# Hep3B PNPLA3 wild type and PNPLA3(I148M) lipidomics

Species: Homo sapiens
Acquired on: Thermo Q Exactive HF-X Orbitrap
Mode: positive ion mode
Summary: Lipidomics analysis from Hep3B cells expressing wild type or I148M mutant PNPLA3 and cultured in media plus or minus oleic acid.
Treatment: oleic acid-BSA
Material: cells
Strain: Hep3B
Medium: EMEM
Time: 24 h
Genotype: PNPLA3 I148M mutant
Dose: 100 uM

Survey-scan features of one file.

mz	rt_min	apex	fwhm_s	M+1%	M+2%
844.5257	10.24	2.0e6	12	55	32
850.6046	10.24	1.2e6	13	57	-
786.5296	10.25	3.1e6	6	52	-
597.4875	10.25	2.0e6	7	49	-
824.5434	10.25	1.6e6	10	64	-
760.4836	10.25	9.5e5	5	-	-
852.5581	10.25	5.8e5	6	-	-
964.5250	10.25	5.2e5	12	-	-
570.5468	10.27	4.4e6	5	43	-
847.6019	10.27	3.3e6	6	42	13
842.5889	10.27	1.6e6	8	50	-
840.5757	10.27	1.1e6	8	77	-
799.9155	10.27	1.0e6	7	-	-
1544.0691	10.27	8.0e5	12	98	63
341.3049	10.27	7.3e5	9	-	-
389.3047	10.27	7.0e5	8	-	-
896.5390	10.27	6.2e5	9	-	-
790.5326	10.29	1.2e6	12	49	-
813.3050	10.29	9.7e5	6	-	-
385.2732	10.30	9.9e5	7	-	-
744.6964	10.30	6.1e5	14	-	-
866.5897	10.31	1.9e6	8	54	-
743.6760	10.31	8.4e5	13	-	-
367.3203	10.31	7.7e5	8	-	-
729.6609	10.33	5.4e6	17	-	-
707.6054	10.33	4.4e6	15	54	-
723.5741	10.33	8.7e5	9	-	-
386.3413	10.33	6.3e5	18	-	-
758.6766	10.33	5.3e5	13	-	-
731.6842	10.34	6.4e5	15	-	-
878.5742	10.36	1.8e6	7	55	-
708.5533	10.36	1.4e6	20	50	-
602.5223	10.36	1.3e6	9	-	-
1570.0836	10.36	1.2e6	7	76	-
861.5469	10.36	7.6e5	5	-	-
771.5150	10.36	6.2e5	8	-	-
1482.0525	10.36	5.7e5	7	86	-
1513.0467	10.36	5.4e5	4	73	-
623.5029	10.37	5.6e6	7	51	-
786.5006	10.37	4.3e6	7	46	-
313.2734	10.37	4.2e6	8	26	-
766.5597	10.37	3.6e6	6	53	-
730.6623	10.37	2.6e6	16	25	-
749.5325	10.37	2.1e6	7	41	-
1528.0377	10.37	2.1e6	5	98	56
696.4958	10.37	1.2e6	8	63	-
664.5270	10.39	2.3e6	17	40	14
790.5627	10.39	1.1e6	7	-	-
1521.0743	10.39	7.6e5	8	-	-
808.4857	10.39	6.9e5	8	48	-
1050.6932	10.40	3.0e6	9	74	21
601.5185	10.40	2.8e6	11	-	-
885.5483	10.42	4.3e6	6	52	-
492.4771	10.42	3.4e6	9	40	-
532.4698	10.42	2.8e6	7	36	-
510.4877	10.42	2.6e6	9	42	-
822.5271	10.42	1.8e6	9	46	-
907.5305	10.42	1.3e6	6	49	-
1539.0632	10.42	1.2e6	8	113	58
727.6701	10.42	1.2e6	15	57	-
526.4824	10.42	5.6e5	10	-	-
702.6508	10.43	7.7e6	14	-	-
833.5882	10.43	3.4e6	13	-	-
726.5063	10.43	1.6e6	9	50	-
607.3909	10.43	6.2e5	13	-	-
384.3255	10.45	1.0e6	16	32	-
709.6118	10.45	6.3e5	19	-	-
784.5753	10.46	7.8e6	12	21	-
691.5741	10.46	2.5e6	9	35	-
862.6249	10.46	2.3e6	10	50	-
816.5493	10.46	1.1e6	11	48	-
884.6074	10.46	9.7e5	16	43	-
589.5184	10.46	8.7e5	7	50	-
647.6451	10.46	8.3e5	12	38	-
887.5631	10.48	5.6e6	6	48	15
804.5502	10.48	3.8e6	14	50	-
755.5563	10.48	3.5e6	8	-	-
750.5645	10.48	2.0e6	9	-	-
909.5444	10.48	1.7e6	5	37	-
772.5480	10.48	5.7e5	13	-	-
734.5685	10.49	1.6e6	11	59	-
928.5905	10.49	1.2e6	6	-	-
882.5998	10.49	7.5e5	13	68	-
709.6900	10.49	6.5e5	11	-	-
835.5869	10.51	1.3e6	11	-	-
1679.1323	10.51	1.0e6	6	81	-
651.5352	10.51	7.5e5	5	-	-
858.5989	10.51	7.0e5	4	-	-
868.6061	10.51	6.0e5	4	-	-
1581.1090	10.51	5.6e5	9	-	-
797.5302	10.52	7.7e6	10	47	14
603.5342	10.52	2.2e6	11	48	-
690.5407	10.52	1.8e6	12	47	-
751.5676	10.52	1.1e6	10	-	-
819.5112	10.52	9.9e5	10	66	-
1531.0951	10.52	8.6e5	7	-	-
1557.1088	10.52	7.5e5	4	68	-
1519.0936	10.52	7.4e5	7	63	70
1550.0924	10.52	7.2e5	5	120	-
1567.1163	10.54	1.9e6	6	110	68
790.5358	10.54	1.2e6	11	-	-
813.4962	10.54	1.1e6	8	61	-
740.5589	10.54	1.1e6	8	47	-
848.5992	10.54	6.0e5	6	-	-
265.2523	10.55	7.5e5	10	-	-
722.5101	10.55	5.3e5	8	-	-
613.5188	10.57	7.5e6	5	39	11
752.5210	10.57	7.2e6	9	43	-
873.5496	10.57	2.5e6	7	53	-
1500.0963	10.57	2.4e6	6	70	43
786.5283	10.58	2.3e6	16	-	-
1576.1141	10.58	1.0e6	4	-	-
703.7101	10.60	2.2e6	5	-	-
703.4594	10.60	2.1e6	6	-	-
742.5315	10.60	1.7e6	17	-	-
610.1858	10.60	7.1e5	7	-	-
704.6502	10.61	4.7e6	13	-	-
703.6671	10.61	3.7e6	12	-	-
787.5262	10.61	2.1e6	15	46	-
391.7771	10.61	1.5e6	11	-	-
302.7927	10.61	6.2e5	9	-	-
698.1496	10.63	7.3e6	11	-	-
709.0627	10.63	7.2e6	11	-	-
699.1414	10.63	3.3e6	11	-	-
710.0774	10.63	3.1e6	11	-	-
703.9300	10.63	2.2e6	11	39	-
1417.6306	10.63	2.1e6	7	-	-
214.4041	10.63	1.3e6	33	-	-
1418.1327	10.63	1.3e6	6	-	-
1485.1359	10.63	1.2e6	8	65	-
711.0899	10.63	9.5e5	10	-	-
1434.1052	10.63	7.7e5	8	-	-
1428.1232	10.64	5.6e6	7	90	47
1066.3485	10.64	1.9e6	8	93	-
714.5627	10.64	9.5e5	8	-	-
723.5487	10.64	9.3e5	9	-	-
1388.1925	10.64	8.8e5	8	-	-
723.0482	10.65	2.5e6	10	-	-
1073.8310	10.65	1.7e6	6	88	-
1467.1054	10.65	1.6e6	8	104	59
1459.1188	10.65	1.5e6	10	78	-
563.5040	10.65	1.3e6	8	-	-
346.3334	10.65	1.0e6	6	-	-
742.5620	10.67	7.4e6	7	44	-
1445.1272	10.67	5.8e6	7	85	43
569.5420	10.67	3.5e6	6	-	-
703.2372	10.67	2.4e6	13	58	-
1076.8409	10.67	1.8e6	8	141	-
1418.6379	10.67	9.9e5	4	-	-
747.6074	10.67	9.4e5	12	-	-
700.1359	10.67	8.3e5	11	-	-
628.5396	10.67	6.7e5	4	-	-
741.5285	10.68	6.1e6	17	-	-
685.5676	10.68	3.5e6	11	42	-
376.3952	10.68	2.8e6	4	-	-
703.8958	10.68	1.4e6	6	101	-
793.5417	10.68	1.3e6	8	-	-
701.5584	10.68	7.7e5	7	-	-
1433.1018	10.68	7.2e5	9	-	-
1757.9356	10.68	6.6e5	7	-	-
392.2786	10.68	6.6e5	5	-	-
518.4928	10.70	7.3e6	5	34	-
812.5439	10.70	6.1e6	5	62	-
536.5040	10.70	5.5e6	6	46	-
661.5284	10.70	4.8e6	5	43	-
776.5816	10.70	2.6e6	15	47	-
810.5307	10.70	2.5e6	10	-	-
774.5261	10.70	2.0e6	4	-	-
540.4476	10.70	1.2e6	8	-	-
836.5446	10.70	9.5e5	8	-	-
726.5969	10.70	7.9e5	8	-	-
438.3785	10.70	5.2e5	7	-	-
667.6139	10.71	5.7e6	12	57	19
702.6519	10.71	4.9e6	10	-	-
778.5348	10.71	3.5e6	8	42	-
729.6623	10.71	3.0e6	5	56	-
745.6549	10.71	2.4e6	4	-	-
558.4849	10.71	1.9e6	5	-	-
589.5184	10.71	8.2e5	11	-	-
665.6558	10.73	6.6e6	7	51	-
1509.1370	10.73	4.4e6	7	99	56
723.6006	10.73	1.5e6	12	-	-
665.5989	10.73	1.2e6	18	-	-
1441.2148	10.73	9.5e5	5	105	-
313.3209	10.73	6.2e5	3	-	-
1612.1287	10.74	2.1e6	4	99	64
908.6174	10.74	1.4e6	6	-	-
716.5548	10.74	9.6e5	14	-	-
709.5830	10.76	1.7e6	12	-	-
844.5257	10.76	1.6e6	9	76	-
766.5700	10.76	1.1e6	12	-	-
601.5177	10.76	7.3e5	7	-	-
271.1513	10.76	6.6e5	4	-	-
201.6434	10.76	6.0e5	7	-	-
1410.1082	10.77	2.1e6	12	-	-
1638.1468	10.77	1.3e6	4	-	-
724.6036	10.77	9.4e5	10	-	-
1536.1537	10.77	9.3e5	10	-	-
201.6387	10.77	7.8e5	9	-	-
798.5292	10.79	2.6e6	7	52	-
